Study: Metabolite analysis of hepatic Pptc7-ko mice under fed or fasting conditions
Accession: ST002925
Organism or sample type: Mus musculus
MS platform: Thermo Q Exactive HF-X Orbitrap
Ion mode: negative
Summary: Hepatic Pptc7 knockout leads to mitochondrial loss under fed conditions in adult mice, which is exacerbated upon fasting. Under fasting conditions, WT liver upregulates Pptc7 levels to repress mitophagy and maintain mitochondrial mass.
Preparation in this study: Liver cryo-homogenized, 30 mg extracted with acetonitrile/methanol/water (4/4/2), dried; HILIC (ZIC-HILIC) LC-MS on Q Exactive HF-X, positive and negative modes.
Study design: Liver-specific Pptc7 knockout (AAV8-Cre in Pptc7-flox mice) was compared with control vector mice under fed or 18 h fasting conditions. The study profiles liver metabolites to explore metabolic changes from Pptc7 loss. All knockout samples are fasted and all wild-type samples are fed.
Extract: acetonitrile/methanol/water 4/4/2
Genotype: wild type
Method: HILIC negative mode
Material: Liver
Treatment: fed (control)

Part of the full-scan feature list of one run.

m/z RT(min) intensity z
262.086 10.69 1.1e6 -
184.108 10.69 9.3e5 -
135.055 10.69 8.2e5 -
185.056 10.69 8.0e5 -
144.633 10.69 6.6e5 -
86.024 10.69 6.6e5 -
177.033 10.70 3.2e6 -
156.029 10.70 2.5e6 -
136.990 10.70 2.0e6 -
197.056 10.70 1.4e6 -
125.035 10.70 1.2e6 -
109.040 10.70 1.0e6 -
384.054 10.70 9.2e5 -
84.044 10.70 9.1e5 -
141.066 10.70 7.8e5 -
166.098 10.70 7.4e5 -
271.797 10.70 7.3e5 -
199.072 10.70 7.1e5 -
179.045 10.71 1.6e6 -
99.055 10.71 9.9e5 -
112.039 10.71 8.8e5 -
304.484 10.71 8.7e5 -
155.082 10.71 6.7e5 -
306.430 10.72 5.2e6 -
146.058 10.72 4.8e6 -
101.071 10.72 4.2e6 -
635.142 10.72 3.8e6 -
291.132 10.72 2.0e6 -
129.038 10.72 1.5e6 -
241.049 10.72 1.2e6 -
303.618 10.72 1.2e6 -
308.565 10.72 9.5e5 -
307.721 10.72 8.6e5 -
290.062 10.72 8.5e5 -
76.563 10.72 6.1e5 -
308.098 10.72 2.0e6 -
344.032 10.72 1.8e6 -
313.113 10.72 1.2e6 -
307.672 10.72 1.2e6 -
82.029 10.72 8.1e5 -
154.875 10.72 6.7e5 -
227.064 10.73 2.8e6 -
133.111 10.73 2.7e6 -
218.066 10.73 9.0e5 -
144.970 10.73 8.9e5 -
87.044 10.73 8.8e5 -
161.045 10.74 3.8e6 -
160.910 10.74 3.7e6 -
253.049 10.74 1.9e6 -
412.533 10.74 1.8e6 2
158.911 10.75 3.9e6 -
319.026 10.75 1.5e6 -
132.933 10.75 1.3e6 -
133.093 10.75 8.8e5 -
393.541 10.75 5.8e5 -
239.034 10.76 1.3e6 -
133.391 10.76 6.7e5 -
535.037 10.77 3.6e6 1
275.021 10.77 2.3e6 -
90.027 10.77 8.7e5 -
211.037 10.77 6.5e5 -
274.025 10.77 6.1e5 -
72.992 10.78 3.5e6 -
232.939 10.78 2.1e6 -
331.947 10.78 1.6e6 1
84.950 10.78 1.5e6 -
618.085 10.78 1.3e6 -
124.006 10.79 3.3e6 -
134.893 10.79 2.2e6 -
146.965 10.79 1.3e6 -
123.901 10.79 1.1e6 -
205.071 10.79 6.3e5 -
355.088 10.80 4.6e6 1
310.902 10.80 3.3e6 -
292.891 10.80 2.9e6 -
235.953 10.80 2.8e6 -
208.934 10.80 2.1e6 -
336.898 10.80 1.9e6 1
233.924 10.80 1.8e6 -
292.945 10.80 1.8e6 -
373.038 10.80 1.8e6 -
262.093 10.80 1.4e6 -
234.921 10.80 1.3e6 -
133.389 10.80 1.1e6 3
132.637 10.80 1.1e6 -
136.890 10.80 9.3e5 -
210.931 10.80 9.0e5 -
313.931 10.80 7.6e5 -
293.891 10.80 6.5e5 -
311.901 10.80 6.1e5 -
235.991 10.81 1.9e6 -
231.098 10.81 1.6e6 -
333.059 10.81 1.4e6 -
370.868 10.81 1.3e6 1
426.912 10.81 1.2e6 -
348.935 10.81 1.2e6 -
91.029 10.81 1.1e6 -
216.098 10.81 8.8e5 -
113.034 10.81 7.0e5 -
133.470 10.81 6.4e5 -
314.965 10.81 2.8e6 1
317.135 10.81 2.2e6 -
144.077 10.81 1.5e6 -
444.923 10.81 1.3e6 1
386.969 10.81 1.2e6 -
320.011 10.82 1.4e6 -
574.059 10.82 1.0e6 -
127.998 10.82 5.8e5 -
207.955 10.83 3.4e6 -
282.522 10.83 2.4e6 2
330.014 10.83 8.5e5 -
603.004 10.83 7.2e5 -
247.990 10.83 6.9e5 -
99.008 10.83 6.2e5 -
584.021 10.83 6.0e5 -
643.025 10.84 2.9e6 1
170.012 10.84 2.2e6 -
156.027 10.84 1.7e6 -
593.043 10.84 1.2e6 -
323.028 10.84 1.2e6 -
721.002 10.84 1.1e6 1
146.161 10.84 9.3e5 -
397.988 10.84 8.6e5 -
306.119 10.84 8.2e5 -
278.088 10.85 1.4e6 -
245.971 10.85 1.2e6 -
422.087 10.85 1.1e6 -
564.174 10.85 6.8e5 -
565.910 10.85 6.5e5 -
272.054 10.85 6.4e5 -
565.289 10.85 5.9e5 -
221.066 10.86 1.4e6 -
133.043 10.86 1.1e6 -
217.082 10.86 8.6e5 -
168.027 10.87 3.7e6 -
147.042 10.87 2.7e6 -
315.081 10.87 2.5e6 -
279.072 10.87 1.1e6 -
247.093 10.88 4.7e6 1
228.048 10.88 2.1e6 -
485.101 10.88 1.6e6 -
183.970 10.88 9.8e5 -
535.037 10.88 9.7e5 -
146.478 10.88 9.2e5 -
145.613 10.88 8.7e5 -
242.047 10.88 6.6e5 -
254.991 10.89 4.8e6 1
613.140 10.89 2.2e6 1
406.092 10.89 1.3e6 -
809.155 10.89 1.2e6 -
131.034 10.89 9.9e5 -
270.065 10.89 9.4e5 -
177.040 10.89 9.4e5 -
369.067 10.89 8.2e5 -
408.011 10.89 6.7e5 -
563.123 10.89 6.4e5 -
624.566 10.89 6.1e5 -
186.038 10.89 5.9e5 -
114.019 10.90 1.0e6 -
88.987 10.90 7.2e5 -
114.935 10.90 6.9e5 -
78.958 10.90 6.6e5 -
132.914 10.91 3.3e6 -
71.013 10.91 2.6e6 -
96.975 10.91 2.1e6 -
662.603 10.91 1.9e6 -
133.114 10.91 1.3e6 -
229.534 10.91 1.2e6 -
154.876 10.91 8.5e5 -
836.067 10.91 6.5e5 -
84.950 10.93 4.4e6 -
133.111 10.93 1.9e6 -
380.102 10.93 1.4e6 -
562.036 10.93 8.6e5 -
96.968 10.93 6.4e5 -
254.981 10.93 5.1e6 1
135.029 10.93 2.4e6 -
345.639 10.93 2.0e6 -
165.040 10.93 1.7e6 -
346.467 10.93 1.2e6 -
346.480 10.93 8.3e5 -
274.104 10.93 7.8e5 -
258.038 10.94 3.8e6 1
653.140 10.94 1.1e6 1
368.037 10.94 9.7e5 -
349.043 10.94 9.6e5 -
480.077 10.94 7.6e5 -
171.006 10.94 7.5e5 -
434.071 10.94 6.1e5 -
428.058 10.95 4.8e6 1
445.981 10.95 3.2e6 1
78.958 10.95 2.2e6 -
209.030 10.95 2.0e6 -
350.091 10.95 1.3e6 -
715.101 10.95 9.7e5 -
96.968 10.95 8.6e5 -
523.957 10.95 8.0e5 -
347.640 10.95 5.9e5 3
554.136 10.96 2.5e6 1
134.046 10.96 2.1e6 -
